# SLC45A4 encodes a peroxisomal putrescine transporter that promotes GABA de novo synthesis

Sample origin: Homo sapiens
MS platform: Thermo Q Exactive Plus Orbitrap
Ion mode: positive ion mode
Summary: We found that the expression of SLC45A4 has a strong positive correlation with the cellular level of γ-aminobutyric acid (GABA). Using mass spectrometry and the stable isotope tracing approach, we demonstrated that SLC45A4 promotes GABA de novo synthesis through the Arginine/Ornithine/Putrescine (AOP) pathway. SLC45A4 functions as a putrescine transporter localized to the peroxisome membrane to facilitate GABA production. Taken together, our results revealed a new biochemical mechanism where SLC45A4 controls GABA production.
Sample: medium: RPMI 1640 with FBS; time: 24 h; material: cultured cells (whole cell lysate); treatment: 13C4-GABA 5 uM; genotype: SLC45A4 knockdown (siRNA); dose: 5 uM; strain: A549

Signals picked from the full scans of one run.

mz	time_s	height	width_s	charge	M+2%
262.165	591	3.9e4	202	-	-
437.345	592	3.1e4	79	-	-
123.085	592	3.2e4	74	-	-
344.227	592	3.0e4	578	-	-
189.073	593	3.9e4	64	-	-
325.043	594	4.3e4	10	-	-
327.079	595	2.6e5	6	1	-
350.155	595	1.2e5	6	-	-
447.029	595	4.3e4	6	-	-
349.061	595	9.4e4	6	-	-
134.966	595	3.1e4	61	-	-
371.043	596	4.6e4	6	-	-
436.341	599	9.8e4	79	-	-
237.996	599	5.9e4	8	-	-
216.014	599	5.4e4	9	-	-
234.025	600	1.1e5	8	-	-
422.035	600	8.8e4	10	-	-
405.009	600	7.6e4	10	-	-
611.026	600	6.8e4	10	-	-
112.051	600	4.4e4	16	-	-
584.088	601	2.1e5	9	1	-
589.044	601	1.2e5	10	1	-
229.198	602	3.3e4	88	-	-
633.007	602	3.0e4	9	-	-
111.056	603	5.1e4	169	-	-
147.080	603	3.1e4	213	-	-
489.114	604	4.3e4	8	-	-
157.049	605	3.3e4	232	-	-
156.948	605	4.3e4	58	-	-
204.086	607	3.6e4	12	-	-
130.159	608	1.6e5	369	-	-
293.195	608	3.3e4	284	-	-
208.169	608	3.2e4	229	-	-
203.091	609	3.0e4	215	-	-
337.104	609	3.5e4	386	-	-
333.152	611	3.5e4	214	-	-
144.927	611	1.0e5	80	-	-
107.967	612	7.9e4	76	-	-
189.970	613	3.3e4	43	-	-
251.979	614	3.2e4	65	-	-
244.932	615	3.9e4	46	-	-
224.979	615	3.6e4	95	-	-
168.946	616	1.4e5	46	-	-
286.942	618	7.0e4	45	-	-
302.973	619	1.7e5	47	-	-
250.949	619	3.9e4	35	-	-
378.960	619	3.6e4	40	-	-
368.945	619	3.1e4	35	-	-
265.955	619	7.2e4	44	-	-
210.956	620	3.5e4	45	-	-
226.987	621	5.9e4	41	-	-
404.993	621	3.1e4	43	-	-
234.917	623	6.0e4	44	-	-
450.018	626	3.6e4	25	-	-
232.169	627	3.0e4	370	-	-
170.057	627	6.8e4	19	-	-
428.036	633	9.5e4	26	-	-
249.071	635	4.0e4	10	-	-
297.907	635	3.2e4	40	-	-
203.150	643	4.1e4	22	-	-
156.042	643	1.1e5	20	-	-
218.934	648	1.1e5	86	-	-
284.959	649	4.2e4	87	-	-
278.880	652	3.8e4	32	-	-
398.830	652	3.2e4	61	-	-
237.978	653	1.3e5	74	-	-
240.925	654	1.4e5	62	-	-
158.922	655	6.2e4	77	-	-
319.898	655	3.0e4	63	-	-
338.892	655	1.1e5	70	-	-
376.923	656	4.9e4	73	-	-
380.857	656	3.0e4	29	-	-
382.865	657	6.5e4	29	-	-
183.974	657	4.0e4	69	-	-
275.934	657	9.6e4	51	-	-
243.983	658	5.1e4	76	-	-
340.883	658	4.3e4	31	-	-
218.984	658	2.7e5	74	-	-
297.916	658	1.7e5	60	-	-
279.005	658	9.2e4	67	-	-
300.891	658	7.5e4	33	-	-
360.874	658	7.0e4	37	-	-
117.114	660	4.4e4	105	-	-
256.889	661	4.1e4	63	-	-
395.894	661	3.0e4	28	-	-
354.866	661	6.5e4	50	-	-
236.944	661	4.7e4	72	-	-
360.883	662	4.7e4	26	-	-
376.848	662	7.2e4	32	-	-
316.911	662	3.4e4	66	-	-
373.911	663	3.6e4	40	-	-
316.961	664	6.2e4	52	-	-
177.957	664	4.6e4	73	-	-
405.009	668	6.8e4	8	-	-
603.022	668	1.3e5	10	-	-
444.379	668	1.2e5	168	-	-
449.337	668	5.7e4	178	-	-
422.035	669	7.5e4	10	-	-
625.004	670	7.0e4	10	-	-
388.022	670	5.7e4	13	-	-
